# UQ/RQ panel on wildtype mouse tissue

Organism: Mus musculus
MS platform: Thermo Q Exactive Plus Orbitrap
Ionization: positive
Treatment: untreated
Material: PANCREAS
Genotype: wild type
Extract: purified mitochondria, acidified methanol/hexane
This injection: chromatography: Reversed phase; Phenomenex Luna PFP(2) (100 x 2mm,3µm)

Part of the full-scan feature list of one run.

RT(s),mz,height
583,873.012,2.5e4
583,707.363,2.1e4
584,904.550,5.6e4
584,901.545,4.3e4
584,907.492,3.6e4
584,806.036,3.2e4
584,622.746,3.1e4
584,914.467,3.0e4
584,803.543,2.9e4
584,957.508,2.5e4
584,922.968,2.4e4
584,819.044,2.3e4
584,838.989,2.3e4
584,962.571,7.0e4
584,932.472,5.7e4
584,922.542,5.1e4
584,916.460,4.1e4
584,971.389,4.0e4
584,991.442,3.5e4
584,981.415,3.5e4
584,961.552,3.5e4
584,969.392,2.9e4
584,912.587,2.6e4
584,720.188,2.6e4
584,996.418,2.4e4
584,995.421,2.3e4
584,935.533,5.7e4
584,786.505,4.5e4
584,850.488,4.4e4
584,879.022,4.2e4
584,872.006,3.7e4
584,771.578,3.0e4
584,930.955,2.9e4
584,875.733,2.5e4
584,831.478,2.3e4
584,732.567,3.9e4
584,790.035,3.1e4
584,863.010,3.1e4
584,929.966,2.6e4
584,825.466,2.5e4
